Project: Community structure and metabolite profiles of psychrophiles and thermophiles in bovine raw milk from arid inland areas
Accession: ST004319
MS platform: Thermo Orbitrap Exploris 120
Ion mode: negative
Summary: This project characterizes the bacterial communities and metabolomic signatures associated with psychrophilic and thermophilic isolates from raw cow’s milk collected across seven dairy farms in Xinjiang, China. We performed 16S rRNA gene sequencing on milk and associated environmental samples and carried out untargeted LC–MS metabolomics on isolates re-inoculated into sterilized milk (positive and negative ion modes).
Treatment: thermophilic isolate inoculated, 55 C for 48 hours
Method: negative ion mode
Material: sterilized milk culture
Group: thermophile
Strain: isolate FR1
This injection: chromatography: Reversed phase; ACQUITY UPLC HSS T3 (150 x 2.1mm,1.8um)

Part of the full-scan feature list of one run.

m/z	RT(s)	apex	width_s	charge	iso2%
381.174	307	2.9e4	25	-	-
843.161	308	3.1e4	2	-	-
365.165	308	2.8e4	3	-	-
571.115	308	5.3e4	2	1	-
671.042	308	3.4e4	2	-	-
241.182	308	3.9e4	6	-	-
194.918	308	2.7e4	6	-	-
118.927	308	8.3e4	3	-	-
439.177	308	5.8e4	3	1	-
451.177	309	3.5e4	2	1	-
270.889	309	2.5e4	33	-	-
195.140	309	1.6e5	3	1	-
435.207	309	3.4e4	3	-	-
423.183	310	6.5e4	4	-	-
259.167	310	3.9e4	3	-	-
442.196	310	3.6e4	2	-	-
317.140	310	4.0e4	2	-	-
283.138	310	2.8e4	4	-	-
114.934	311	1.4e5	14	-	-
558.331	311	9.7e4	3	1	-
594.309	311	3.9e4	3	1	31
391.271	311	3.6e4	2	-	-
129.056	311	9.7e4	50	-	-
604.337	311	9.5e4	3	1	-
677.226	311	5.4e4	2	1	-
118.927	312	7.7e4	3	-	-
676.268	312	4.4e4	2	1	-
721.165	312	3.3e4	2	-	-
374.256	312	4.6e4	3	1	-
327.092	312	3.3e4	1	-	-
673.148	313	6.4e4	3	-	-
421.167	313	6.2e4	3	-	-
349.079	313	5.1e4	3	1	-
285.130	313	3.7e4	2	-	-
451.177	313	3.1e4	3	-	-
277.185	313	5.6e4	3	-	-
544.968	313	3.6e4	2	-	-
213.096	313	3.0e4	2	-	-
907.174	313	2.8e4	2	-	-
223.135	314	4.5e4	3	-	-
305.083	314	1.9e5	3	1	-
355.194	314	2.7e4	3	-	-
194.918	314	2.4e4	6	-	-
435.297	315	5.9e4	3	-	-
301.112	315	2.4e5	2	1	6
459.010	315	7.5e4	42	-	-
321.221	315	7.3e4	2	1	-
367.192	316	2.4e4	3	-	-
735.054	316	3.5e4	2	-	-
963.410	316	3.2e4	3	1	-
118.927	317	7.7e4	2	-	-
635.128	317	5.5e4	2	-	-
313.239	317	5.3e4	8	1	-
479.324	317	6.1e4	2	1	-
357.102	317	3.6e4	2	-	-
415.283	317	5.1e4	2	-	-
383.188	317	2.9e4	4	-	-
229.181	317	2.5e4	2	-	-
257.177	318	2.9e4	3	-	-
387.287	318	6.7e4	3	-	-
785.178	318	3.9e4	6	-	-
243.197	318	1.1e5	6	-	-
737.160	319	6.3e4	2	1	-
837.085	319	3.2e4	2	-	-
437.222	319	2.9e4	6	-	-
453.139	319	8.8e4	2	1	-
351.035	320	6.9e4	2	1	46
523.350	320	5.7e4	3	1	-
617.111	320	2.8e4	1	-	-
328.170	320	6.4e4	3	-	-
199.852	320	5.0e4	4	-	-
448.275	320	2.9e4	3	-	-
411.134	320	2.7e4	4	-	-
451.177	320	1.6e5	2	1	-
277.182	320	1.5e5	4	1	-
135.895	320	1.4e5	28	1	-
217.854	320	1.4e5	5	-	-
315.895	320	8.3e4	47	-	-
558.349	320	7.6e4	2	-	-
553.287	320	6.7e4	2	-	-
553.202	320	6.4e4	2	-	-
273.973	320	5.8e4	50	-	-
395.106	320	5.3e4	2	-	-
699.293	320	4.8e4	4	-	-
686.209	320	4.4e4	2	1	-
349.192	320	3.9e4	2	-	-
585.292	320	3.9e4	2	-	-
309.154	320	3.8e4	11	-	-
330.166	320	3.3e4	2	-	-
284.224	320	3.2e4	2	-	-
657.247	320	3.2e4	4	-	-
563.309	320	3.1e4	2	-	-
235.122	320	3.0e4	2	-	-
561.099	320	2.9e4	2	-	-
355.188	320	2.5e4	2	-	-
745.266	321	2.1e5	2	1	36
727.256	321	1.2e5	2	1	34
397.079	321	1.1e5	3	1	-
333.136	321	8.7e4	2	-	-
214.860	321	7.4e4	5	-	-
405.067	321	7.3e4	2	-	-
379.129	321	6.6e4	2	-	-
703.218	321	6.3e4	2	1	38
685.208	321	6.2e4	2	-	-
531.304	321	6.0e4	2	-	-
323.107	321	5.9e4	2	-	-
350.126	321	5.6e4	2	-	-
522.251	321	3.7e4	2	-	-
597.425	321	3.6e4	2	-	-
554.999	321	3.5e4	11	-	-
292.837	321	3.5e4	3	-	-
230.987	321	2.9e4	4	-	-
531.119	321	2.6e4	4	-	-
441.193	321	1.4e5	10	-	-
567.377	321	6.8e4	2	-	-
805.232	321	4.3e4	2	1	-
218.853	321	3.6e4	6	-	-
459.046	321	3.3e4	5	-	-
453.193	321	2.9e4	3	-	-
200.987	321	2.7e4	4	-	-
206.156	321	2.6e5	3	1	-
177.904	321	5.8e4	63	-	-
536.988	321	5.6e4	27	-	-
318.888	321	3.7e4	29	-	-
419.052	321	3.5e4	23	-	-
112.955	321	3.4e4	64	-	-
394.869	321	2.5e4	5	-	-
700.295	321	2.4e4	4	-	-
221.122	322	2.7e5	3	1	-
165.020	322	7.9e4	77	-	-
166.051	322	7.3e4	3	-	-
319.049	322	5.8e4	2	-	-
275.042	322	5.1e4	3	-	-
460.011	322	4.0e4	18	-	-
397.026	322	3.5e4	2	-	-
112.988	322	2.9e4	5	-	-
533.006	322	3.1e4	15	-	-
301.000	322	2.9e4	31	-	-
169.015	322	1.4e5	63	-	-
114.056	322	2.5e4	8	-	-
594.965	323	6.4e4	3	-	-
611.403	323	4.8e4	2	-	-
330.920	323	2.5e4	15	-	-
142.929	323	2.5e4	7	-	-
275.169	323	1.7e5	4	1	-
473.039	323	7.1e4	21	1	63
346.240	323	4.0e4	3	-	-
415.213	323	3.8e4	6	-	-
341.270	323	3.1e4	4	-	-
655.430	323	3.4e4	2	-	-
409.167	323	2.9e4	3	-	-
312.255	324	4.9e4	3	-	-
635.128	324	3.0e4	6	-	-
193.088	324	1.4e5	4	1	-
849.190	324	5.2e4	3	-	-
269.029	324	3.6e4	35	-	-
799.066	324	3.6e4	2	-	-
350.041	324	3.2e4	38	-	-
991.541	324	9.1e4	3	1	39
443.209	324	7.3e4	7	-	-
699.141	324	5.3e4	3	-	-
335.224	324	2.7e4	5	-	-
116.934	324	2.6e4	3	-	-
801.173	325	8.6e4	2	1	-
311.224	325	7.4e4	21	-	-
291.201	325	6.9e4	3	-	-
367.192	325	6.3e4	4	-	-
591.062	325	3.6e4	2	-	-
328.250	325	3.3e4	1	-	-
461.009	325	2.6e4	13	-	-
101.934	325	1.2e5	22	-	-
317.090	325	3.7e4	2	-	-
383.072	325	1.3e5	3	-	-
522.203	325	4.7e4	3	-	-
440.243	326	6.0e4	3	-	-
321.211	326	3.8e4	2	-	-
467.263	326	3.4e4	4	-	-
450.272	326	3.4e4	4	-	-
327.219	326	2.4e4	11	-	-
118.927	326	7.8e4	6	-	-
507.263	326	3.8e4	3	-	-
123.902	327	1.2e5	76	-	-
529.224	327	6.1e4	2	1	-
101.934	327	1.3e5	2	-	-
423.182	327	9.7e4	5	1	-
918.525	327	5.1e4	3	1	54
255.197	327	3.5e4	9	-	-
451.177	328	1.5e5	2	1	-
275.169	328	1.1e5	2	-	-
437.222	328	4.9e4	2	-	-
383.187	328	1.2e5	3	1	-
379.281	328	2.5e4	8	-	-
300.255	328	6.9e4	6	-	-
913.202	328	4.3e4	3	-	-
775.445	329	9.4e4	3	1	-
503.056	329	5.7e4	19	-	-
489.214	329	3.8e4	2	-	-
411.183	329	2.9e4	6	-	-
913.532	329	2.5e4	2	-	-
271.062	329	5.5e4	3	-	-
224.028	329	1.7e5	3	1	-
225.026	329	1.2e5	3	-	-
413.198	329	6.8e4	3	1	-
285.066	329	5.9e4	3	-	-
331.250	329	2.6e4	4	-	-
477.021	330	9.3e4	36	-	-
865.185	330	8.7e4	2	1	-
389.190	330	7.1e4	2	-	-
446.205	330	3.9e4	3	-	-
501.145	330	2.7e4	3	-	-
399.276	330	2.5e4	12	-	-
419.185	330	7.6e4	2	-	-
323.170	330	6.1e4	10	-	-
131.035	330	3.3e4	9	-	-
256.847	330	3.1e4	21	-	-
429.215	330	2.6e4	3	-	-
479.019	330	2.7e4	22	-	-
457.188	330	8.8e4	6	1	-
427.215	331	9.4e4	12	-	-
315.255	331	5.9e4	4	-	-
313.072	331	3.5e4	1	-	-
501.056	331	1.7e5	25	-	-
213.880	331	5.1e4	30	-	-
763.152	331	4.2e4	3	-	-
243.197	331	2.0e5	4	1	-
253.051	331	4.8e4	3	-	-
316.780	331	2.9e4	6	-	-
292.838	331	2.8e4	7	-	-
343.123	331	2.6e4	2	-	-
699.140	332	3.0e4	6	-	-
671.262	332	1.0e5	3	1	28
379.157	332	9.6e4	3	1	-
177.092	332	9.4e4	3	-	-
791.287	332	8.9e4	3	1	40
623.347	332	4.7e4	2	1	-
643.446	332	4.2e4	3	-	-
428.217	332	4.0e4	4	-	-
599.222	332	3.2e4	2	-	-
537.989	332	2.9e4	28	-	-
321.221	332	2.8e4	1	-	-
371.125	332	2.8e4	3	-	-
183.012	332	2.6e4	2	-	-
531.119	332	2.5e4	7	-	-
644.962	332	6.5e4	2	-	-
451.087	332	6.4e4	3	1	-
369.128	332	5.7e4	4	-	-
396.147	332	4.6e4	3	-	-
645.329	332	4.5e4	2	1	-
478.022	332	3.7e4	29	-	-
430.978	332	2.6e4	2	-	-
485.135	332	4.9e4	3	-	-
191.108	332	4.9e4	3	-	-
441.127	332	4.3e4	3	-	-
277.182	333	9.6e4	3	1	-
118.927	333	6.7e4	3	-	-
773.277	333	4.7e4	5	-	-
279.164	333	3.8e4	1	-	-
356.020	333	3.2e4	23	-	-
640.003	333	2.8e4	4	-	-
334.051	333	2.4e4	5	-	-
257.177	333	2.7e4	3	-	-
135.895	334	1.7e5	4	-	-
929.198	334	6.8e4	3	1	-
439.178	334	3.1e4	10	-	-
460.206	334	2.9e4	2	-	-
300.255	334	2.6e5	3	1	-
379.281	334	3.4e4	1	-	-
483.049	334	2.9e4	11	-	-
400.180	334	2.7e4	4	-	-
327.181	334	2.5e4	5	-	-
405.090	334	2.5e5	39	-	-
223.135	334	2.2e5	3	1	-
772.283	334	6.5e4	2	-	-
483.141	334	3.1e4	1	-	-
729.235	334	2.9e4	1	-	-
256.095	334	2.7e4	25	-	-
394.153	334	2.6e4	2	-	-
727.190	334	2.5e4	2	-	-
409.100	334	1.8e5	2	1	-
669.268	334	1.2e5	2	1	-
789.292	334	1.2e5	2	1	-
771.281	334	7.8e4	2	-	-
427.078	334	6.5e4	3	-	-
375.276	334	5.5e4	4	-	-
561.308	334	3.9e4	13	-	-
367.134	334	3.9e4	1	-	-
788.546	334	2.6e4	6	-	-
689.141	334	2.4e4	10	-	-
658.014	334	2.4e4	3	-	-
270.977	334	2.4e4	25	-	-
849.258	334	2.4e4	2	-	-
464.075	335	1.0e5	3	-	-
437.057	335	6.4e4	2	-	-
365.177	335	4.3e4	3	-	-
683.164	335	3.8e4	3	-	-
377.163	335	3.6e4	2	-	-
154.948	335	3.1e4	11	-	-
600.045	335	2.8e4	16	-	-
135.895	335	1.9e5	1	-	-
101.934	335	1.8e5	8	-	-
459.204	335	8.2e4	4	-	-
581.034	335	7.0e4	25	-	-
519.016	335	2.7e4	4	-	-
377.087	335	2.9e4	24	-	-
439.053	335	2.4e4	3	-	-
115.921	336	1.2e5	19	-	-
407.187	336	7.4e4	3	1	-
218.964	336	4.5e4	20	-	-
657.013	336	4.2e4	16	-	-
561.157	336	3.9e4	2	-	-
653.164	336	3.6e4	10	-	-
271.121	336	2.5e4	10	-	-
117.929	336	2.8e5	2	-	-
257.213	336	9.1e4	6	-	-
527.182	336	4.4e4	15	-	-
367.192	336	4.4e4	6	-	-
305.216	336	3.5e4	2	-	-
635.154	336	3.0e4	9	-	-
118.927	336	7.9e4	7	-	-
458.026	336	3.8e4	21	-	-
155.994	336	2.7e4	9	-	-
431.194	337	2.6e5	28	-	-
597.179	337	1.8e5	2	1	8
135.895	337	1.7e5	3	-	-
437.222	337	9.1e4	2	-	-
335.052	337	7.8e4	3	-	-
424.078	337	5.0e4	22	-	-
660.174	337	4.3e4	2	-	-
153.020	337	4.0e4	64	-	-
323.022	337	7.0e4	25	1	54
125.900	337	5.8e4	63	-	-
827.164	337	3.1e4	4	-	-
582.035	337	2.8e4	12	-	-
397.058	337	2.4e5	25	1	-
385.308	337	5.2e4	3	-	-
242.177	337	2.4e4	8	-	-
580.036	337	1.1e5	26	-	-
502.057	337	8.9e4	25	-	-
270.216	337	4.6e4	7	-	-
633.155	337	4.4e4	3	-	-
993.211	337	3.3e4	1	-	-
587.331	337	2.4e4	6	-	-
597.046	338	1.4e5	30	-	-
475.201	338	3.4e4	15	-	-
835.620	338	2.8e4	6	-	-
183.030	338	2.6e4	6	-	-
455.029	338	2.2e5	24	1	-
114.056	338	2.6e4	9	-	-
256.073	338	2.5e4	4	-	-
889.499	338	5.2e4	4	1	-
407.088	338	4.6e4	18	-	-
419.302	338	4.0e4	4	-	-
424.186	338	2.5e4	5	-	-
318.888	338	2.5e4	6	-	-
432.196	339	9.3e4	25	-	-
553.179	339	8.0e4	28	-	-
599.045	339	6.1e4	22	-	-
433.237	339	5.1e4	4	-	-
763.153	339	3.6e4	8	-	-
932.542	339	3.1e4	4	-	-
577.185	339	2.7e4	14	-	-
115.004	339	2.5e4	21	-	-
112.052	339	2.4e4	35	-	-
422.081	339	2.9e5	29	1	-
692.125	339	9.5e4	2	1	-
649.128	339	5.6e4	2	-	-
544.104	339	5.1e4	11	-	-
368.248	339	4.2e4	12	-	-
513.229	339	2.9e4	3	-	-
359.085	339	1.1e5	29	-	-
406.091	339	7.4e4	28	-	-
472.242	339	3.9e4	19	-	-
561.025	339	3.5e4	23	-	-
904.540	339	3.4e4	14	-	-
399.056	339	3.4e4	10	-	-
641.269	339	3.0e4	13	-	-
826.150	339	2.7e4	2	-	-
930.610	339	2.5e4	5	-	-
442.193	339	5.4e4	3	-	-
648.094	339	2.8e4	5	-	-
100.936	339	2.8e4	5	-	-
342.266	340	1.9e5	3	1	-
693.371	340	8.0e4	3	1	28
533.139	340	4.7e4	9	-	-
442.105	340	2.9e4	16	-	-
117.929	340	2.7e5	4	1	-
300.255	340	1.3e5	3	1	-
459.204	340	9.5e4	3	1	-
509.171	340	3.7e4	13	-	-
278.221	340	3.0e4	11	-	-
409.246	340	2.7e4	9	-	-
848.653	340	2.6e4	8	-	-
527.115	340	2.5e4	2	-	-
135.895	340	1.7e5	2	-	-
304.045	340	1.4e5	2	-	-
315.255	340	8.3e4	3	1	-
525.094	340	7.1e4	14	-	-
576.187	340	5.5e4	10	-	-
232.925	340	2.9e4	15	-	-
433.194	340	2.8e4	8	-	-
